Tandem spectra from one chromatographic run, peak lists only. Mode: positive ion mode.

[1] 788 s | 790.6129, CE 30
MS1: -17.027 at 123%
mz_array = [86.0961, 87.0993, 89.0597, 146.9818, 184.0731, 185.0767, 186.0775, 187.0816, 188.0831, 637.5210, 790.6155]
intensity_array = [46, 22, 22, 30, 999, 437, 325, 67, 24, 24, 31]

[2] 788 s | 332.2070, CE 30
mz_array = [72.4576, 93.4957, 127.5211, 216.6853, 233.8614]
intensity_array = [913, 999, 804, 786, 871]

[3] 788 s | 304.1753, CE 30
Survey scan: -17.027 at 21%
mz_array = [57.5034, 102.2862, 138.8669, 202.3390, 228.3156]
intensity_array = [999, 731, 800, 921, 850]

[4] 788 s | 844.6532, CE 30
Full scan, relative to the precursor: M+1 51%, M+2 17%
mz_array = [118.1334, 146.9818, 184.0731, 185.0772, 359.2306, 401.2503, 663.5283]
intensity_array = [51, 122, 999, 213, 57, 59, 91]

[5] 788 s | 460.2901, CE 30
mz_array = [159.0650, 270.2800, 325.0886, 383.3106]
intensity_array = [894, 911, 963, 999]

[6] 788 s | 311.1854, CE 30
mz_array = [67.6933, 109.1012, 114.9204, 141.4938]
intensity_array = [999, 927, 807, 962]

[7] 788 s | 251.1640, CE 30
mz_array = [59.0519, 81.9710, 88.8026, 98.5857, 139.4519, 150.9374]
intensity_array = [945, 760, 820, 999, 902, 857]

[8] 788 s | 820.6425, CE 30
mz_array = [86.0962, 96.0533, 109.1011, 146.9816, 184.0729, 185.0776, 605.5479, 615.5327, 616.5395, 637.5171, 638.5201, 708.9634, 750.1671, 761.5096, 762.5121]
intensity_array = [223, 23, 29, 999, 247, 30, 40, 272, 54, 883, 97, 26, 31, 437, 75]

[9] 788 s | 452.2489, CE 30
mz_array = [59.4250, 89.0592, 91.5572, 119.5340, 133.0859, 140.4582, 412.3674]
intensity_array = [578, 796, 548, 585, 999, 515, 627]

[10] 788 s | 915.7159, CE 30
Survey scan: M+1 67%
mz_array = [160.1739, 184.0736, 239.1365, 256.1599, 344.2673, 502.3308, 793.3120]
intensity_array = [123, 999, 141, 138, 150, 130, 141]

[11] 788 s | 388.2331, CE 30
mz_array = [69.2615, 109.6048, 134.3258, 244.5064, 334.0658]
intensity_array = [999, 887, 926, 933, 953]

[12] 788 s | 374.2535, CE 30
mz_array = [114.5416, 234.3997]
intensity_array = [999, 948]

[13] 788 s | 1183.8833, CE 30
mz_array = [184.0727, 222.2569, 249.7867, 677.9348]
intensity_array = [999, 206, 209, 187]

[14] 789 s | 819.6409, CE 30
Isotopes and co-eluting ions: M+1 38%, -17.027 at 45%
mz_array = [86.0961, 146.9819, 165.0822, 184.0731, 185.0775, 615.5345, 637.5142, 761.5139]
intensity_array = [136, 476, 68, 999, 126, 199, 401, 237]

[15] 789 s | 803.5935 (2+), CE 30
mz_array = [166.1166, 172.5560, 184.0729, 185.0788, 197.7114, 231.6852, 250.5985, 276.9265, 504.3528, 530.4968, 953.0742, 1010.3915]
intensity_array = [114, 101, 999, 133, 102, 94, 100, 101, 126, 123, 101, 99]

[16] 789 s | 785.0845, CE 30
mz_array = [86.0962, 125.0000, 146.9812, 184.0731]
intensity_array = [47, 26, 58, 999]

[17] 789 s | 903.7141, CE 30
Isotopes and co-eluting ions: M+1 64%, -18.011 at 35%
mz_array = [100.9174, 146.9837, 184.0730, 300.0143, 301.0141, 504.3463, 786.5971, 859.2604]
intensity_array = [34, 34, 999, 86, 49, 101, 80, 36]

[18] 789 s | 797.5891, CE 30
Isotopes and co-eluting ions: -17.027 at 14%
mz_array = [86.0963, 184.0732]
intensity_array = [35, 999]

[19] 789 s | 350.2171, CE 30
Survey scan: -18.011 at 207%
mz_array = [88.9402, 126.1828]
intensity_array = [999, 969]

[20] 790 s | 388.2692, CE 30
mz_array = [56.3449, 71.8679, 142.2259, 251.4272]
intensity_array = [884, 999, 978, 961]

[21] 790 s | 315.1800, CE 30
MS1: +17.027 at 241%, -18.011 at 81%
mz_array = [57.9943, 93.4748, 100.7915, 129.3057, 196.3435]
intensity_array = [985, 949, 919, 890, 999]

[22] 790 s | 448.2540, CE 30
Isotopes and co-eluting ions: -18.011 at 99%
mz_array = [102.8763, 103.0867, 232.0571, 248.8341, 265.8430, 273.0157]
intensity_array = [915, 999, 790, 889, 939, 915]

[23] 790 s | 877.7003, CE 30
mz_array = [94.9331, 112.9287, 152.8651, 158.9813, 161.1206, 180.1338, 184.0729, 271.8327, 294.3074, 333.4001, 374.6639, 432.9594, 476.8953, 496.7703, 624.5427, 642.7083, 717.1080, 773.0253]
intensity_array = [113, 111, 131, 115, 115, 112, 999, 115, 113, 127, 121, 119, 135, 131, 129, 114, 117, 123]

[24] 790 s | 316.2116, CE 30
mz_array = [68.8856, 91.6013, 108.4470, 163.8242, 316.2132]
intensity_array = [668, 756, 732, 643, 999]

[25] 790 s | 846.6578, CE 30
mz_array = [91.1046, 99.0227, 111.0418, 144.8316, 184.0736, 602.1370]
intensity_array = [267, 298, 253, 285, 999, 282]

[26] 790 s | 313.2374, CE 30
mz_array = [61.9862, 80.0755, 151.9847, 160.1881]
intensity_array = [796, 944, 930, 999]

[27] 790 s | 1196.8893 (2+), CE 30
mz_array = [178.9275, 184.0728, 294.3489, 808.5775, 1193.4420, 1582.7979, 1868.8528]
intensity_array = [135, 999, 123, 157, 174, 139, 145]

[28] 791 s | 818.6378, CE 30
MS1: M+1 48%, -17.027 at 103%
mz_array = [114.4844, 165.7144, 184.0732, 212.3255, 504.3545, 760.5991]
intensity_array = [39, 46, 999, 38, 40, 102]

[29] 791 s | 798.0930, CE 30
mz_array = [86.0963, 184.0733]
intensity_array = [30, 999]

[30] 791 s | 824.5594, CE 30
mz_array = [162.9559, 184.0732, 185.0763]
intensity_array = [23, 999, 40]

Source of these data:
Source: Caenorhabditis elegans
Acquired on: Thermo Orbitrap ID-X Tribrid
Sample: medium: NGM plates with OP50, 51 mM NaCl; time: day 1 adult; method: positive mode lipidomics, C18; genotype: osm-8(dr170) ptr-23(dr180) double mutant; material: whole worms (day 1 adults); sample source: C.Elegans tissue
Data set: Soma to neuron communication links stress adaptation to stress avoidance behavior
